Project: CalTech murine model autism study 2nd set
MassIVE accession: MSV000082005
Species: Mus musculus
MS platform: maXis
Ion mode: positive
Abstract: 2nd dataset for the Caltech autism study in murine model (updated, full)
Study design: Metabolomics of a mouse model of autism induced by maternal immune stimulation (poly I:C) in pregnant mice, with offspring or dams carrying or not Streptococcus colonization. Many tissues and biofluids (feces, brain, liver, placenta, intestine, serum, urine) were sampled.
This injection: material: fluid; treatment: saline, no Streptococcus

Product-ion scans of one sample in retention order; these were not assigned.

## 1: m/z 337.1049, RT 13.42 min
strong (>30%): 335.223 337.101
medium (5-30%): 83.022 172.097 190.902 197.061 263.193 275.172 277.107 288.892 320.328 335.152
weak (<5%): 197.175 283.113

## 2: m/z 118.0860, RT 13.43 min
strong (>30%): 118.084
medium (5-30%): 116.972 117.062 117.960 117.981 118.126

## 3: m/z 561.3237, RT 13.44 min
strong (>30%): 559.380 559.520 561.326
medium (5-30%): 186.126 282.279 469.320 515.318 558.508 559.161
weak (<5%): 158.960 221.140 266.913 398.716 457.111

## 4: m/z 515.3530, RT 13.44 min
strong (>30%): 515.349
medium (5-30%): 167.041 230.981 260.863 273.313 456.026 469.308 475.010
weak (<5%): 89.059 177.122 181.165 265.246 326.271 436.970

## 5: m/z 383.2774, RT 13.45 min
strong (>30%): 383.276
medium (5-30%): 80.947 87.042 138.054 175.121 216.929 270.219 316.977 317.214 325.120 337.213 339.351 381.233 381.331

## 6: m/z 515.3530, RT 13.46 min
strong (>30%): 515.356
weak (<5%): 310.985 316.706 321.223 328.855 412.288 443.260 469.310 470.316 470.982 482.346 512.840 513.177 513.234

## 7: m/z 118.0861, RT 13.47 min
strong (>30%): 118.086
medium (5-30%): 75.054

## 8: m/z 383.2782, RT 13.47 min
strong (>30%): 383.278
medium (5-30%): 80.948 87.034 181.097 192.912 210.195 273.038 320.969 325.982 338.345 341.189 355.198 381.232 381.285

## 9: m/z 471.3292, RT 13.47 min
strong (>30%): 471.324
weak (<5%): 99.106 115.959 158.983 178.107 243.282 262.923 283.142 401.280 424.321 429.026 449.372 469.337 469.668

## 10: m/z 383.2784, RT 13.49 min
strong (>30%): 383.274
medium (5-30%): 132.986 183.043 190.049 255.109 322.398 337.219 338.337 343.199 365.230 381.172 381.260 381.287 381.331

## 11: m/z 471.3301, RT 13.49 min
strong (>30%): 471.329
weak (<5%): 80.945 176.045 251.073 283.169 387.964 388.107 415.158 426.735 429.743 449.001 468.836 469.295 469.395

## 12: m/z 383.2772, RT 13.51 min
strong (>30%): 383.276
medium (5-30%): 151.092 216.921 259.102 325.114 327.021 336.279 337.221 339.253 343.867 345.254 365.160 381.249 381.297

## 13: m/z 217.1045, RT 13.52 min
strong (>30%): 217.106
medium (5-30%): 80.949 90.975 153.932 162.975

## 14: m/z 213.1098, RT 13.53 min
strong (>30%): 213.111
medium (5-30%): 130.066 130.087 153.143 153.165 167.040 170.189 174.015

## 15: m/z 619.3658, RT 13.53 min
strong (>30%): 619.366
medium (5-30%): 274.933 449.991 515.315 573.354 574.376 616.573 617.401
weak (<5%): 209.835 247.924 282.012 310.011 600.622 613.406

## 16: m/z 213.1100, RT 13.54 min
strong (>30%): 213.110
medium (5-30%): 130.085 144.084 154.958 170.191

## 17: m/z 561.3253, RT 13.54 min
strong (>30%): 559.379 559.520 561.327
medium (5-30%): 214.096 287.113 310.314 439.344 515.312 517.315 558.379 559.305 559.815
weak (<5%): 183.064 258.113

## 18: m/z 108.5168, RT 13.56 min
strong (>30%): 98.948

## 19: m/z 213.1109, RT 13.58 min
strong (>30%): 130.086 213.112
medium (5-30%): 172.975 191.022 195.129

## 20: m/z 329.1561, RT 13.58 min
strong (>30%): 329.157
medium (5-30%): 149.056 158.945 158.963 220.978 264.884 281.914 283.161 284.975 327.175
weak (<5%): 222.862 245.877 284.805 293.218

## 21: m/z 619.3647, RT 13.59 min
strong (>30%): 619.364
medium (5-30%): 182.065 289.218 420.228 573.347 574.363 592.334 615.750 617.401
weak (<5%): 184.887 307.137 427.217 539.974 559.266

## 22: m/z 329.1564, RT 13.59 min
strong (>30%): 329.157
medium (5-30%): 90.976 248.869 327.165
weak (<5%): 80.947 132.961 258.889 260.970 263.086 281.898 283.147 283.177 304.905 327.379

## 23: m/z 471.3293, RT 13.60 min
strong (>30%): 471.330
medium (5-30%): 97.071 152.029 205.120 424.304 426.349 468.504 469.310 469.399
weak (<5%): 188.037 346.211 364.835 423.147 468.438

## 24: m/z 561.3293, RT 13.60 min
strong (>30%): 559.377 559.516 561.327
medium (5-30%): 335.320 515.317
weak (<5%): 134.068 282.282 351.004 417.243 457.208 457.259 493.366 505.326 559.301

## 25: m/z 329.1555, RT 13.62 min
strong (>30%): 329.156
medium (5-30%): 75.055 90.975 135.122 158.968 159.974 162.992 240.765 263.891 281.049 285.907 327.212 327.381
weak (<5%): 159.011

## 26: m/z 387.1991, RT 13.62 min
strong (>30%): 387.201
medium (5-30%): 304.993 385.251 385.284
weak (<5%): 80.948 184.888 221.896 261.226 341.189 343.202 355.078 379.942 384.289 385.158

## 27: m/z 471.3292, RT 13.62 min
strong (>30%): 471.331
medium (5-30%): 90.980 368.351 469.283
weak (<5%): 80.946 133.087 146.046 318.792 369.937 372.210 401.019 420.765 430.986 469.316

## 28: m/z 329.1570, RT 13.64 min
strong (>30%): 329.157
medium (5-30%): 119.083 158.965 214.878 245.848 268.238 283.113 283.149 327.170
weak (<5%): 80.950 134.019 199.092 230.885 234.910

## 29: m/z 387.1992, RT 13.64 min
strong (>30%): 385.258 387.197
medium (5-30%): 149.021 159.037 284.160 295.182 341.192 342.207 385.141
weak (<5%): 87.914 133.078 219.917 225.081 353.209

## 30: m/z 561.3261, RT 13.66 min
strong (>30%): 559.380 559.514 561.325
medium (5-30%): 282.281 310.323 457.295 515.324 536.850 559.304
weak (<5%): 81.030 198.091 345.898 557.162 559.630

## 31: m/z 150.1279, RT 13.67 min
strong (>30%): 150.126
medium (5-30%): 80.947 120.983 124.963 133.078 135.105

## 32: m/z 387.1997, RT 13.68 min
strong (>30%): 385.260 387.199
medium (5-30%): 82.943 162.048 171.193 252.179 341.197 344.658 385.196
weak (<5%): 80.947 148.931 239.060 341.718 385.348

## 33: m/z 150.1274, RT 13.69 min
strong (>30%): 150.126
medium (5-30%): 80.945 91.054 110.050 110.085

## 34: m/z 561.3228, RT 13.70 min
strong (>30%): 559.375 559.517 561.325
weak (<5%): 149.131 215.065 226.959 229.082 250.169 391.003 473.197 516.332 521.054 536.342 558.373

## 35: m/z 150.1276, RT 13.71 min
strong (>30%): 150.126
medium (5-30%): 82.944 110.082
weak (<5%): 135.105 136.102

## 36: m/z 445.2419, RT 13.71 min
strong (>30%): 445.241
medium (5-30%): 399.237 443.300 443.330
weak (<5%): 107.967 184.888 191.070 216.917 226.951 245.148 262.110 304.268 388.129 401.245

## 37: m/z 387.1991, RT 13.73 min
strong (>30%): 385.255 387.201
medium (5-30%): 80.947 158.976 216.935 385.175 385.218 385.288
weak (<5%): 140.975 241.100 318.929 341.186 342.194 368.037

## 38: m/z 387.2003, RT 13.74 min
strong (>30%): 385.258 387.200
medium (5-30%): 189.130 283.158 341.187 385.146 385.196
weak (<5%): 295.190 304.983 338.304 342.197 362.944 380.176 383.820

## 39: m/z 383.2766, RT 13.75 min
strong (>30%): 383.272
medium (5-30%): 80.950 98.891 123.103 166.126 205.042 261.172 269.272 271.096 334.305 337.307 338.346 350.303 381.284

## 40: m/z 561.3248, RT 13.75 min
strong (>30%): 559.378 559.517 561.324
medium (5-30%): 515.321
weak (<5%): 136.904 282.281 399.199 404.984 430.933 457.267 503.139 509.685 558.307 559.599

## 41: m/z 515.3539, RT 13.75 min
strong (>30%): 515.356
weak (<5%): 104.032 194.063 351.001 361.237 458.339 469.322 477.020 477.445 510.903 512.302 512.384 513.337 513.471

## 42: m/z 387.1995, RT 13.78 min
strong (>30%): 387.202
medium (5-30%): 341.193 385.255 385.292
weak (<5%): 109.098 171.050 218.924 318.138 339.351 341.071 357.231 371.310 385.205

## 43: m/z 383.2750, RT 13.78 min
strong (>30%): 383.277
medium (5-30%): 125.008 136.161 149.020 199.057 217.073 235.111 245.782 295.167 338.350 381.124
weak (<5%): 241.100 266.242

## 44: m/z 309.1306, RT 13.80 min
strong (>30%): 309.128
medium (5-30%): 99.081 147.113 151.037 175.035 184.166 190.902 228.196 235.090 266.278 283.210 292.224

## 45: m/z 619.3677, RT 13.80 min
strong (>30%): 619.363
medium (5-30%): 140.104 540.018 559.517 573.375 597.227 609.982 616.581 617.413 617.484
weak (<5%): 216.924 574.353 616.447 616.532

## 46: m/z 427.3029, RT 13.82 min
strong (>30%): 427.298
medium (5-30%): 90.978 133.083 226.948 425.218
weak (<5%): 158.963 320.989 365.192 379.965 385.150 409.418 425.017 425.268

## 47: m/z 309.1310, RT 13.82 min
strong (>30%): 309.127
medium (5-30%): 82.947 115.075 140.905 199.118 218.210 238.216 243.948 268.298 269.120 270.007 279.956 307.187 307.250

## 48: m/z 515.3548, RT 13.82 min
strong (>30%): 515.355
medium (5-30%): 339.178 469.322 512.999
weak (<5%): 176.060 230.175 294.826 354.218 446.987 450.064 457.263 471.296 512.387 512.426

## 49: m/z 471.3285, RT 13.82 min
strong (>30%): 471.329
medium (5-30%): 101.055 143.086 200.128 230.990 402.012 428.993
weak (<5%): 181.228 191.186 217.091 235.162 294.679 468.507 469.276

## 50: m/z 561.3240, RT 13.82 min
strong (>30%): 559.378 559.519 561.327
medium (5-30%): 80.949 265.137 299.303 336.990 457.291 515.319 516.314 558.418 559.667
weak (<5%): 203.074 305.167

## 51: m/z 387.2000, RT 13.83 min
strong (>30%): 385.253 387.200
medium (5-30%): 80.950 341.192
weak (<5%): 115.084 168.058 216.921 253.144 283.154 318.992 322.991 371.174 385.183 385.406

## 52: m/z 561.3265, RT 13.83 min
strong (>30%): 559.380 559.517 561.326
medium (5-30%): 185.008 226.952 282.278 396.007 412.296 515.331 538.854 557.037 559.133 559.464 559.699

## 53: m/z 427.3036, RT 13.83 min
strong (>30%): 427.299
medium (5-30%): 90.981 177.130 272.972 425.221 425.284
weak (<5%): 168.992 226.954 243.150 246.950 256.926 294.938 383.137 385.264

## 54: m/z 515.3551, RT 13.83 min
strong (>30%): 515.351
weak (<5%): 89.060 133.974 138.976 142.912 166.159 189.003 227.130 304.819 378.303 471.312 493.233 504.855 511.994

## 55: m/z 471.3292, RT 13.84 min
strong (>30%): 471.328
medium (5-30%): 99.079 127.087 131.071 158.148 184.895 208.912 225.049 242.934 298.276 406.958 419.227 432.987 433.069

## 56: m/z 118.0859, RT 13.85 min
strong (>30%): 118.086
medium (5-30%): 116.970 117.106 117.982 118.127

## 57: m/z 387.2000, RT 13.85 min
strong (>30%): 385.269 387.199
weak (<5%): 87.047 127.100 216.922 234.222 235.163 283.149 289.162 290.976 325.268 341.193 345.300 351.238

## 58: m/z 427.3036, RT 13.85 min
strong (>30%): 427.305
medium (5-30%): 89.059 184.176 226.949
weak (<5%): 147.066 190.968 221.076 346.992 359.226 359.283 425.207

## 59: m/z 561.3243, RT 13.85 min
strong (>30%): 559.377 559.514 561.326
medium (5-30%): 335.142 515.323 558.352
weak (<5%): 87.045 251.126 325.272 394.986 457.267 478.995 541.160 559.302

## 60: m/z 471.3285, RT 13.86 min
strong (>30%): 471.330
medium (5-30%): 293.078 432.989 433.355 469.341
weak (<5%): 215.023 253.128 298.152 307.236 343.219 373.241 377.266 464.718 468.982
